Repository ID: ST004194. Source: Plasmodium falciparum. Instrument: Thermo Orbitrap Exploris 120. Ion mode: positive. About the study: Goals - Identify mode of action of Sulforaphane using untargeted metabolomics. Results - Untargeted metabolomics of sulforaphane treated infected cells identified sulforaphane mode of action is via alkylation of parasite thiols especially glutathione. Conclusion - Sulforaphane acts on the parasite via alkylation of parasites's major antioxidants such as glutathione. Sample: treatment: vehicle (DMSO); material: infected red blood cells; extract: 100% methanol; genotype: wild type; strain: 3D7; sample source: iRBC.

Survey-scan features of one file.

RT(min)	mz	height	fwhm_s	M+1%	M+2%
11.34	531.251	5.4e5	15	-	-
11.34	511.097	5.1e5	12	-	-
11.34	267.098	4.6e5	9	-	-
11.34	213.123	3.7e5	34	-	-
11.34	443.163	3.6e5	11	-	-
11.34	483.150	3.5e5	8	-	-
11.34	168.069	3.1e5	15	-	-
11.34	456.257	3.0e5	7	-	-
11.36	431.073	2.3e6	12	15	-
11.36	289.093	1.8e6	29	26	-
11.36	195.080	1.6e6	11	-	-
11.36	300.084	1.4e6	12	-	-
11.36	709.073	1.0e6	16	-	-
11.36	270.083	9.7e5	28	-	-
11.36	337.051	9.4e5	12	-	-
11.36	232.092	7.9e5	12	-	-
11.36	214.099	7.8e5	12	-	-
11.36	147.070	6.8e5	10	-	-
11.36	367.164	6.3e5	17	-	-
11.36	245.061	5.8e5	6	-	-
11.36	619.019	5.7e5	9	154	-
11.36	355.223	4.0e5	34	-	-
11.36	500.100	3.2e5	7	-	-
11.36	332.562	3.1e5	8	-	-
11.36	469.339	3.0e5	61	-	-
11.36	174.087	2.9e5	10	-	-
11.37	378.071	7.6e5	11	-	-
11.37	363.188	3.0e5	13	-	-
11.39	341.149	1.1e6	10	18	-
11.39	112.050	7.5e5	10	-	-
11.39	173.021	6.4e5	10	-	-
11.39	229.088	6.0e5	14	-	-
11.39	409.154	4.8e5	13	-	-
11.39	202.107	4.7e5	14	-	-
11.39	179.041	3.7e5	20	-	-
11.39	149.083	2.6e5	6	-	-
11.39	198.124	2.6e5	5	-	-
11.40	146.092	1.2e6	14	-	-
11.40	186.106	1.2e6	14	-	-
11.40	213.095	5.5e5	5	-	-
11.40	177.043	4.0e5	13	-	-
11.40	491.120	3.6e5	13	-	-
11.40	360.061	3.1e5	7	-	-
11.40	547.136	2.4e5	9	-	-
11.42	358.164	2.5e6	14	14	-
11.42	713.067	2.3e6	17	8	76
11.42	147.072	1.9e6	7	-	-
11.42	711.070	1.8e6	17	-	-
11.42	147.081	9.3e5	15	-	-
11.42	308.064	6.5e5	12	-	-
11.42	212.088	6.3e5	13	-	-
11.42	338.050	5.8e5	15	-	-
11.42	446.154	5.4e5	9	-	-
11.42	147.067	4.0e5	9	-	-
11.42	441.184	3.0e5	11	-	-
11.42	342.044	2.9e5	15	-	-
11.42	517.181	2.8e5	12	-	-
11.42	574.106	2.7e5	5	-	-
11.42	271.104	2.5e5	15	-	-
11.42	373.172	2.4e5	13	-	-
11.42	131.047	2.4e5	15	-	-
11.42	526.373	2.4e5	6	-	-
11.43	147.073	2.4e6	13	-	-
11.43	147.079	2.0e6	13	18	17
11.43	130.047	7.0e5	6	-	-
11.43	340.047	5.0e5	16	-	-
11.45	147.071	6.6e5	15	-	-
11.45	719.058	4.8e5	18	-	-
11.45	276.119	4.4e5	17	-	-
11.45	124.039	4.1e5	15	-	-
11.45	538.163	3.6e5	25	-	-
11.45	171.076	2.8e5	16	-	-
11.45	172.097	2.8e5	40	-	-
11.46	717.061	1.2e6	16	-	-
11.46	272.172	5.5e5	25	-	-
11.46	130.046	5.2e5	9	-	-
11.46	213.095	4.7e5	22	-	-
11.46	225.123	3.6e5	17	-	-
11.46	439.186	3.6e5	8	-	-
11.46	474.202	3.1e5	9	-	-
11.46	266.220	2.7e5	11	-	-
11.46	707.075	2.6e5	20	-	-
11.46	259.025	2.4e5	14	-	-
11.48	293.146	5.5e5	11	-	-
11.48	245.107	5.3e5	9	-	-
11.48	171.100	4.6e5	15	-	-
11.48	458.197	2.6e5	14	-	-
11.48	754.158	2.5e5	6	-	-
11.49	535.164	1.9e6	17	-	-
11.49	239.139	1.4e6	35	-	-
11.49	268.086	1.1e6	16	27	-
11.49	169.058	1.0e6	16	-	-
11.49	608.089	9.2e5	13	-	-
11.49	341.193	7.7e5	19	-	-
11.49	290.097	5.3e5	33	-	-
11.49	132.054	4.3e5	17	-	-
11.49	199.108	3.5e5	31	-	-
11.51	148.073	1.7e6	14	-	-
11.51	457.205	9.4e5	14	-	-
11.51	435.332	2.9e5	10	-	-
11.51	340.272	2.6e5	5	-	-
11.51	391.183	2.6e5	9	-	-
11.51	180.105	2.4e5	19	-	-
11.51	226.180	2.3e5	15	-	-
11.52	191.040	2.4e5	14	-	-
11.54	246.110	4.5e5	13	-	-
11.54	497.337	3.5e5	55	-	-
11.54	111.055	3.3e5	50	-	-
11.54	306.075	3.2e5	16	-	-
11.54	198.149	2.6e5	67	-	-
11.55	75.502	2.7e6	5	-	-
11.55	532.199	2.4e6	15	25	8
11.55	88.039	7.4e5	13	-	-
11.55	212.089	6.0e5	5	-	-
11.55	147.084	4.0e5	12	-	-
11.55	194.084	3.6e5	21	-	-
11.55	245.105	3.5e5	6	-	-
11.55	679.542	3.1e5	28	-	-
11.57	398.325	1.8e6	47	46	-
11.57	418.205	1.7e6	12	17	-
11.57	257.150	5.8e5	18	-	-
11.57	325.043	5.4e5	15	-	-
11.57	241.155	4.1e5	39	-	-
11.57	398.215	3.8e5	10	-	-
11.57	499.181	3.3e5	18	-	-
11.57	146.081	3.2e5	41	-	-
11.57	212.104	2.6e5	10	-	-
11.57	566.428	2.3e5	42	-	-
11.58	212.088	6.9e5	10	-	-
11.58	227.168	3.2e5	13	-	-
11.58	331.254	3.2e5	10	-	-
11.60	340.245	4.7e5	8	-	-
11.60	240.142	2.5e5	30	-	-
11.60	178.009	2.3e5	7	-	-
11.61	461.200	4.2e5	13	-	-
11.61	285.035	4.2e5	12	-	-
11.61	463.234	4.1e5	13	-	-
11.61	288.119	2.7e5	15	-	-
11.61	760.220	2.5e5	69	-	-
11.63	211.084	1.2e6	12	-	-
11.63	507.181	4.3e5	12	-	-
11.63	457.169	3.6e5	15	-	-
11.63	137.046	3.5e5	10	-	-
11.63	193.134	2.8e5	60	-	-
11.63	348.773	2.5e5	20	-	-
11.63	229.182	2.4e5	15	-	-
11.63	452.118	2.4e5	5	-	-
11.63	243.026	2.4e5	10	-	-
11.64	166.089	2.5e6	8	-	-
11.64	315.159	2.3e6	11	12	-
11.64	391.157	1.9e6	9	15	13
11.64	104.072	5.6e5	5	-	-
11.64	371.036	3.4e5	11	-	-
11.64	283.019	2.9e5	8	-	-
11.64	213.178	2.5e5	35	-	-
11.64	297.242	2.4e5	47	-	-
11.66	349.054	2.0e6	10	13	-
11.66	340.272	5.4e5	9	-	-
11.66	194.084	5.2e5	16	-	-
11.66	330.239	4.8e5	13	-	-
11.66	116.034	4.4e5	14	-	-
11.66	454.848	3.3e5	35	-	-
11.66	783.575	2.6e5	16	-	-
11.66	80.049	2.6e5	31	-	-
11.66	105.068	2.3e5	9	-	-
11.67	203.114	9.0e5	11	-	-
11.67	248.160	7.0e5	11	-	-
11.67	390.198	4.4e5	14	-	-
11.67	476.297	4.3e5	10	-	-
11.67	696.287	3.1e5	9	-	-
11.67	329.193	2.8e5	13	-	-
11.69	74.096	1.7e6	27	-	-
11.69	112.087	9.5e5	27	-	-
11.69	128.071	7.5e5	56	-	-
11.69	212.090	5.0e5	12	-	-
11.69	413.790	4.2e5	38	-	-
11.69	215.175	4.2e5	66	-	-
11.69	556.407	4.1e5	14	-	-
11.69	216.063	4.0e5	9	-	-
11.69	420.147	3.5e5	8	-	-
11.69	100.076	3.3e5	27	-	-
11.69	412.797	3.1e5	23	-	-
11.69	195.123	3.0e5	56	-	-
11.69	227.169	2.9e5	63	-	-
11.69	276.728	2.6e5	13	-	-
11.69	453.317	2.6e5	10	-	-
11.70	359.156	6.0e5	14	-	-
11.70	231.109	3.7e5	8	-	-
11.70	746.569	2.6e5	25	-	-
11.72	177.025	4.2e5	8	-	-
11.72	70.065	2.6e5	28	-	-
11.72	228.207	2.3e5	34	-	-
11.73	232.095	1.3e6	13	-	-
11.73	414.164	1.0e6	14	-	-
11.73	453.323	6.9e5	66	-	-
11.73	155.043	6.5e5	12	-	-
11.73	253.080	5.8e5	13	-	-
11.73	457.266	4.1e5	12	-	-
11.73	526.372	3.6e5	28	-	-
11.73	70.064	3.5e5	13	-	-
